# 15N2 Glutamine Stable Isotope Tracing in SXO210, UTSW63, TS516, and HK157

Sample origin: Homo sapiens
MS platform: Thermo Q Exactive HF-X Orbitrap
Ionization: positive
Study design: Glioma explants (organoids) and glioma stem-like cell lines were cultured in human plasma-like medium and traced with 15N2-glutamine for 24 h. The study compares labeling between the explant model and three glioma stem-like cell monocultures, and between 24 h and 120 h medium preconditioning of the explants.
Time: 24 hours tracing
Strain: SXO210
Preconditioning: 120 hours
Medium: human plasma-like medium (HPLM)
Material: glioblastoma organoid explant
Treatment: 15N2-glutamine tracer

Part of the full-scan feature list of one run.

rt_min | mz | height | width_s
10.18 | 484.115 | 5.1e4 | 14
10.18 | 222.083 | 4.5e4 | 25
10.18 | 142.086 | 4.2e4 | 43
10.18 | 182.031 | 4.1e4 | 25
10.18 | 206.128 | 4.1e4 | 14
10.18 | 671.072 | 3.9e4 | 10
10.18 | 242.945 | 3.9e4 | 14
10.20 | 212.099 | 3.3e5 | 5
10.20 | 695.076 | 6.3e4 | 8
10.20 | 224.062 | 4.7e4 | 40
10.20 | 176.091 | 4.6e4 | 18
10.20 | 570.997 | 4.3e4 | 10
10.20 | 172.096 | 4.2e4 | 21
10.22 | 204.994 | 1.2e5 | 22
10.22 | 669.076 | 7.9e4 | 16
10.22 | 264.010 | 3.8e4 | 35
10.24 | 307.082 | 4.7e5 | 10
10.24 | 635.138 | 3.2e5 | 12
10.24 | 657.120 | 1.0e5 | 13
10.24 | 224.127 | 5.9e4 | 35
10.24 | 100.039 | 4.7e4 | 37
10.24 | 388.126 | 4.6e4 | 10
10.24 | 503.375 | 4.4e4 | 20
10.24 | 459.349 | 4.0e4 | 20
10.24 | 236.072 | 3.9e4 | 20
10.26 | 74.096 | 1.1e6 | 16
10.26 | 126.102 | 3.5e5 | 36
10.26 | 651.112 | 1.1e5 | 12
10.26 | 194.084 | 1.0e5 | 9
10.26 | 251.053 | 6.8e4 | 10
10.26 | 679.103 | 6.5e4 | 12
10.26 | 212.081 | 4.4e4 | 9
10.26 | 249.123 | 3.9e4 | 17
10.28 | 122.056 | 1.1e5 | 14
10.28 | 238.037 | 1.1e5 | 9
10.28 | 212.037 | 1.0e5 | 13
10.28 | 673.093 | 6.3e4 | 13
10.28 | 80.948 | 4.7e4 | 24
10.28 | 212.120 | 4.3e4 | 12
10.30 | 212.100 | 3.2e5 | 31
10.30 | 150.115 | 4.5e4 | 18
10.30 | 368.999 | 4.2e4 | 23
10.32 | 129.102 | 4.8e4 | 25
10.32 | 209.012 | 4.3e4 | 31
10.34 | 117.102 | 7.7e4 | 22
10.34 | 226.143 | 4.7e4 | 28
10.34 | 314.145 | 4.2e4 | 46
10.34 | 215.093 | 4.0e4 | 48
10.35 | 109.101 | 1.2e5 | 10
10.35 | 156.072 | 8.2e4 | 12
10.35 | 398.849 | 5.4e4 | 35
10.35 | 382.875 | 5.1e4 | 10
10.35 | 278.902 | 4.4e4 | 6
10.37 | 105.042 | 1.4e5 | 44
10.37 | 189.073 | 5.5e4 | 27
10.37 | 377.227 | 5.0e4 | 62
10.37 | 444.029 | 4.7e4 | 10
10.39 | 144.927 | 3.1e5 | 45
10.39 | 211.169 | 4.0e4 | 24
10.41 | 160.901 | 1.6e5 | 35
10.41 | 322.908 | 8.7e4 | 25
10.41 | 382.043 | 8.5e4 | 25
10.41 | 104.992 | 8.3e4 | 46
10.41 | 232.979 | 7.4e4 | 38
10.41 | 155.081 | 5.3e4 | 43
10.43 | 171.149 | 1.4e6 | 39
10.43 | 375.936 | 6.1e4 | 36
10.43 | 200.128 | 5.4e4 | 43
10.43 | 260.906 | 5.1e4 | 13
10.43 | 190.107 | 4.7e4 | 29
10.43 | 374.902 | 4.5e4 | 15
10.43 | 351.936 | 3.9e4 | 7
10.45 | 212.088 | 1.5e5 | 21
10.45 | 118.083 | 7.7e4 | 8
10.45 | 98.060 | 5.5e4 | 35
10.45 | 264.926 | 4.9e4 | 15
10.45 | 236.899 | 4.1e4 | 37
10.47 | 297.081 | 1.1e5 | 33
10.47 | 248.953 | 8.9e4 | 36
10.47 | 195.122 | 7.9e4 | 31
10.47 | 189.015 | 5.3e4 | 23
10.47 | 252.047 | 4.7e4 | 9
10.49 | 128.953 | 3.2e5 | 40
10.49 | 122.086 | 9.0e4 | 22
10.49 | 156.082 | 5.5e4 | 14
10.49 | 164.930 | 5.1e4 | 15
10.51 | 74.060 | 2.1e5 | 5
10.51 | 170.117 | 5.3e4 | 42
10.51 | 296.103 | 5.2e4 | 17
10.53 | 122.056 | 1.2e5 | 17
10.53 | 100.075 | 9.5e4 | 24
10.53 | 158.153 | 8.1e4 | 16
10.53 | 156.080 | 7.0e4 | 16
10.53 | 213.123 | 5.2e4 | 78
10.53 | 240.010 | 4.7e4 | 12
10.55 | 203.150 | 1.4e6 | 17
10.55 | 327.078 | 1.8e5 | 8
10.55 | 403.181 | 7.7e4 | 12
10.55 | 188.092 | 5.9e4 | 61
10.55 | 420.317 | 5.6e4 | 31
10.55 | 240.094 | 5.1e4 | 22
10.57 | 171.149 | 1.1e6 | 6
10.57 | 305.096 | 2.1e5 | 8
10.57 | 148.060 | 2.1e5 | 17
10.57 | 309.093 | 2.0e5 | 13
10.57 | 343.052 | 1.5e5 | 7
10.57 | 125.107 | 1.0e5 | 28
10.57 | 148.096 | 8.7e4 | 6
10.57 | 285.068 | 7.5e4 | 17
10.57 | 74.061 | 7.4e4 | 13
10.57 | 166.086 | 6.0e4 | 38
10.57 | 177.087 | 6.0e4 | 17
10.57 | 213.094 | 4.8e4 | 5
10.57 | 123.079 | 4.4e4 | 81
10.59 | 225.201 | 1.7e5 | 25
10.59 | 177.086 | 1.2e5 | 20
10.59 | 310.086 | 9.6e4 | 13
10.59 | 150.026 | 9.2e4 | 10
10.59 | 159.076 | 6.4e4 | 29
10.59 | 85.041 | 6.4e4 | 8
10.59 | 158.117 | 4.7e4 | 14
10.59 | 235.912 | 4.6e4 | 53
10.60 | 263.086 | 1.0e6 | 7
10.60 | 158.912 | 4.1e5 | 9
10.60 | 228.195 | 3.8e5 | 278
10.60 | 262.887 | 2.5e5 | 8
10.60 | 235.091 | 2.4e5 | 7
10.60 | 130.049 | 2.3e5 | 12
10.60 | 246.205 | 1.2e5 | 22
10.60 | 398.809 | 1.1e5 | 7
10.60 | 114.055 | 1.0e5 | 12
10.60 | 174.886 | 9.9e4 | 10
10.60 | 183.964 | 8.5e4 | 12
10.60 | 382.835 | 6.9e4 | 5
10.60 | 297.159 | 6.6e4 | 63
10.60 | 151.096 | 4.3e4 | 10
10.60 | 100.039 | 3.9e4 | 6
10.62 | 160.060 | 7.9e5 | 7
10.62 | 278.861 | 3.7e5 | 7
10.62 | 132.065 | 3.5e5 | 7
10.62 | 294.834 | 1.1e5 | 6
10.62 | 247.092 | 8.5e4 | 6
10.62 | 300.843 | 8.1e4 | 8
10.62 | 73.273 | 7.6e4 | 5
10.62 | 414.783 | 7.1e4 | 6
10.62 | 205.081 | 6.9e4 | 6
10.62 | 284.869 | 5.3e4 | 6
10.62 | 396.138 | 4.5e4 | 5
10.62 | 316.816 | 4.3e4 | 8
10.64 | 142.938 | 4.4e5 | 9
10.64 | 180.894 | 2.5e5 | 14
10.64 | 164.920 | 2.3e5 | 14
10.64 | 196.868 | 1.3e5 | 13
10.64 | 180.086 | 1.3e5 | 15
10.64 | 134.044 | 8.2e4 | 10
10.64 | 284.221 | 7.5e4 | 21
10.64 | 450.992 | 6.5e4 | 9
10.64 | 162.076 | 5.2e4 | 18
10.64 | 466.138 | 5.0e4 | 8
10.64 | 236.148 | 4.8e4 | 57
10.64 | 73.274 | 4.2e4 | 5
10.64 | 257.931 | 4.0e4 | 6
10.66 | 331.053 | 3.6e5 | 9
10.66 | 309.087 | 1.0e5 | 9
10.66 | 258.109 | 1.0e5 | 14
10.66 | 317.083 | 7.7e4 | 9
10.66 | 224.127 | 6.9e4 | 26
10.66 | 156.980 | 6.2e4 | 44
10.66 | 137.060 | 5.9e4 | 33
10.66 | 315.067 | 5.7e4 | 30
10.66 | 238.128 | 3.8e4 | 5
10.66 | 503.375 | 3.8e4 | 17
10.68 | 124.087 | 5.2e5 | 9
10.68 | 137.077 | 7.5e4 | 18
10.68 | 139.075 | 6.4e4 | 23
10.68 | 239.138 | 6.0e4 | 20
10.68 | 137.082 | 5.7e4 | 12
10.68 | 249.123 | 5.0e4 | 27
10.70 | 137.101 | 2.0e5 | 12
10.70 | 329.037 | 8.1e4 | 12
10.70 | 75.100 | 4.4e4 | 10
10.72 | 313.063 | 1.5e5 | 8
10.72 | 291.081 | 1.1e5 | 10
10.72 | 105.074 | 5.9e4 | 14
10.72 | 224.062 | 5.0e4 | 15
10.72 | 459.349 | 4.6e4 | 22
10.72 | 212.070 | 4.0e4 | 13
10.74 | 171.149 | 1.2e6 | 9
10.74 | 118.064 | 6.5e4 | 6
10.74 | 157.097 | 5.5e4 | 18
10.74 | 144.023 | 4.0e4 | 36
10.76 | 138.068 | 1.3e5 | 8
10.76 | 241.154 | 5.6e4 | 52
10.76 | 266.151 | 3.9e4 | 8
10.76 | 127.086 | 3.8e4 | 9
10.78 | 137.080 | 9.3e4 | 15
10.78 | 167.081 | 4.9e4 | 10
10.78 | 212.113 | 4.2e4 | 22
10.80 | 137.058 | 8.5e4 | 30
10.80 | 111.091 | 7.8e4 | 27
